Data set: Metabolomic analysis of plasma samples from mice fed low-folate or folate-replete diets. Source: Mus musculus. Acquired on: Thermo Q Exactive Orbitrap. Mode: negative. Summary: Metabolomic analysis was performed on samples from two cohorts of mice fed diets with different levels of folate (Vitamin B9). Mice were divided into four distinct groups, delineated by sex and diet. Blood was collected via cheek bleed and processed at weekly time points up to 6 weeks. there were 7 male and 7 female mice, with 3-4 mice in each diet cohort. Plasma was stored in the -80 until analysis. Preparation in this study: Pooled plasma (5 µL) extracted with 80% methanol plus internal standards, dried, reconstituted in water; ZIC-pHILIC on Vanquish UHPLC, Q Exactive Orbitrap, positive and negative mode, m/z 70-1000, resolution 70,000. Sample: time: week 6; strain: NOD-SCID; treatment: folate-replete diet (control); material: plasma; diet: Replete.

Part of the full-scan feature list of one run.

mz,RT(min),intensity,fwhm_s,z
632.176,7.17,1.7e5,131,-
759.858,7.17,1.0e5,11,-
168.078,7.17,7.8e4,15,-
117.069,7.17,6.7e4,13,-
332.082,7.17,5.8e4,19,-
194.069,7.17,4.4e4,14,-
217.072,7.17,3.8e4,84,-
296.074,7.17,3.7e4,8,-
315.097,7.17,3.5e4,12,-
269.055,7.17,3.5e4,7,-
171.067,7.19,4.0e5,18,1
869.126,7.19,3.7e5,30,-
868.410,7.19,2.8e5,48,-
759.984,7.19,8.5e4,8,-
274.130,7.19,4.2e4,22,-
235.122,7.19,3.9e4,91,-
312.012,7.19,3.7e4,38,-
355.099,7.19,3.5e4,40,-
869.269,7.21,1.8e5,20,-
121.082,7.21,8.2e4,11,-
189.077,7.21,6.3e4,32,-
862.558,7.21,5.1e4,69,-
760.234,7.21,4.5e4,36,-
204.914,7.21,4.2e4,64,-
390.982,7.21,4.0e4,26,-
779.398,7.21,4.0e4,24,-
217.109,7.23,3.9e5,15,1
255.133,7.23,1.1e5,14,-
344.147,7.23,6.9e4,19,-
342.136,7.23,4.4e4,136,-
327.160,7.23,4.2e4,14,-
470.010,7.23,3.9e4,46,-
166.062,7.23,3.6e4,97,-
126.056,7.23,3.4e4,62,-
222.099,7.23,3.4e4,7,-
127.077,7.25,1.7e5,20,-
294.994,7.25,9.9e4,21,-
310.130,7.25,8.6e4,82,-
281.114,7.25,7.6e4,27,-
729.489,7.25,6.8e4,7,-
116.039,7.25,6.2e4,9,-
190.073,7.25,4.8e4,17,-
328.156,7.25,3.6e4,98,-
372.972,7.27,1.1e5,18,-
290.038,7.27,9.7e4,17,-
152.987,7.27,6.1e4,13,-
184.062,7.27,5.9e4,99,-
760.359,7.27,5.6e4,21,-
244.119,7.27,4.6e4,119,-
151.026,7.29,1.6e5,13,-
280.904,7.29,6.2e4,47,-
320.896,7.29,5.1e4,36,-
869.412,7.31,1.2e5,25,-
868.267,7.31,1.1e5,13,-
215.057,7.31,7.8e4,112,-
850.739,7.31,7.8e4,44,-
188.940,7.31,5.4e4,58,-
384.179,7.31,3.9e4,18,-
162.961,7.33,6.5e4,47,-
728.916,7.33,4.0e4,27,-
290.030,7.33,3.4e4,39,-
304.067,7.35,9.2e4,14,-
181.037,7.35,8.1e4,13,-
227.104,7.35,6.4e4,43,-
908.675,7.35,5.0e4,38,2
253.118,7.35,4.8e4,5,-
759.733,7.35,4.2e4,11,-
216.088,7.35,4.0e4,25,-
165.077,7.37,1.1e5,13,-
140.978,7.37,3.7e4,39,-
404.939,7.41,7.6e4,11,-
187.098,7.43,2.9e5,21,1
345.024,7.43,7.6e4,12,-
376.137,7.43,5.7e4,26,-
319.068,7.43,5.5e4,19,-
174.978,7.43,4.3e4,13,-
403.138,7.43,4.1e4,20,-
272.019,7.43,3.4e4,25,-
117.056,7.43,3.4e4,125,-
132.067,7.45,1.7e5,14,-
326.962,7.45,1.3e5,12,-
119.067,7.45,5.8e4,14,-
376.119,7.45,5.0e4,17,-
242.104,7.45,4.4e4,83,-
300.040,7.47,1.5e5,65,-
206.047,7.47,1.4e5,65,-
298.094,7.47,1.0e5,14,-
366.081,7.47,7.7e4,18,-
729.345,7.47,7.6e4,7,-
294.036,7.47,4.4e4,9,-
238.031,7.47,3.3e4,9,-
429.200,7.47,3.3e4,20,-
288.022,7.49,1.7e5,11,-
292.892,7.49,1.7e5,35,-
251.102,7.49,1.4e5,11,-
310.903,7.49,9.3e4,33,-
851.407,7.49,8.2e4,24,-
386.183,7.49,5.7e4,77,-
325.145,7.49,5.3e4,14,-
243.088,7.49,5.2e4,100,-
154.049,7.49,4.6e4,11,-
221.183,7.49,3.8e4,105,-
871.271,7.49,3.7e4,20,-
908.424,7.49,3.5e4,22,2
280.029,7.49,3.5e4,13,-
175.073,7.51,1.8e5,13,-
729.489,7.51,7.6e4,9,-
257.116,7.51,5.6e4,13,-
134.973,7.51,5.3e4,39,-
219.099,7.51,4.7e4,33,-
260.013,7.51,4.3e4,12,-
140.987,7.51,4.0e4,39,-
850.906,7.53,1.2e5,32,3
215.104,7.53,8.7e4,21,-
729.202,7.53,7.4e4,24,-
300.073,7.53,6.6e4,17,-
192.088,7.53,6.2e4,13,-
293.892,7.53,3.4e4,27,-
851.073,7.55,1.1e5,37,-
851.574,7.55,4.4e4,20,-
402.135,7.57,2.0e5,21,-
317.113,7.57,4.0e4,7,-
219.172,7.57,3.7e4,11,-
215.140,7.59,5.1e4,14,-
261.135,7.59,4.8e4,19,-
361.151,7.59,4.3e4,19,-
308.082,7.61,8.4e4,21,-
320.118,7.61,3.8e4,19,-
105.936,7.63,3.2e5,227,-
151.062,7.63,3.2e5,12,-
242.042,7.63,1.9e5,20,-
249.008,7.63,1.2e5,15,-
159.030,7.63,7.1e4,17,-
869.618,7.63,6.3e4,22,-
258.015,7.63,5.0e4,19,-
311.115,7.63,4.8e4,30,-
255.035,7.63,4.8e4,9,-
873.611,7.63,3.9e4,47,-
208.098,7.63,3.6e4,67,-
376.072,7.65,1.8e5,14,-
333.013,7.65,1.2e5,12,-
966.355,7.65,1.1e5,20,-
271.094,7.65,9.2e4,26,-
967.022,7.65,7.3e4,21,-
729.059,7.65,6.6e4,25,-
729.632,7.65,5.8e4,13,-
396.866,7.65,3.8e4,57,-
229.120,7.65,3.4e4,8,-
180.060,7.67,1.5e5,7,-
180.059,7.67,8.5e4,12,-
870.019,7.67,7.9e4,18,-
354.084,7.67,7.9e4,17,-
888.572,7.67,5.3e4,69,-
362.019,7.67,4.7e4,11,-
870.986,7.67,4.0e4,27,-
937.634,7.67,3.6e4,9,-
883.540,7.67,3.5e4,65,-
213.187,7.67,3.5e4,91,-
163.040,7.69,2.2e5,12,-
119.050,7.69,1.0e5,13,-
869.818,7.69,9.8e4,12,-
172.071,7.69,8.0e4,13,-
349.151,7.69,7.5e4,18,-
633.179,7.69,7.3e4,127,-
795.242,7.69,7.3e4,14,1
869.719,7.69,7.1e4,26,-
111.020,7.69,6.1e4,17,-
421.080,7.69,5.6e4,15,-
372.095,7.69,4.9e4,18,-
156.067,7.69,4.5e4,82,-
265.074,7.69,3.9e4,5,-
306.077,7.69,3.7e4,51,-
189.091,7.71,3.6e5,13,-
886.560,7.71,3.0e5,80,-
217.120,7.71,2.3e5,11,-
405.105,7.71,1.8e5,14,1
409.125,7.71,1.3e5,12,-
869.920,7.71,1.3e5,5,-
966.689,7.71,1.3e5,19,-
594.212,7.71,7.0e4,13,-
233.925,7.71,5.9e4,59,-
586.180,7.71,5.9e4,9,-
363.057,7.71,5.8e4,11,-
850.571,7.71,5.1e4,15,-
234.922,7.71,3.8e4,52,-
220.047,7.71,3.7e4,8,-
401.183,7.73,2.2e5,14,-
142.999,7.73,2.2e5,26,-
403.178,7.73,1.8e5,12,-
399.097,7.73,1.7e5,12,1
289.105,7.73,1.3e5,22,-
392.147,7.73,6.8e4,11,-
414.000,7.73,6.8e4,15,-
604.240,7.73,6.7e4,11,-
413.137,7.73,5.4e4,21,-
389.169,7.73,5.2e4,15,-
442.037,7.73,4.6e4,14,-
427.087,7.73,3.9e4,15,-
341.162,7.73,3.8e4,18,-
192.098,7.73,3.6e4,11,-
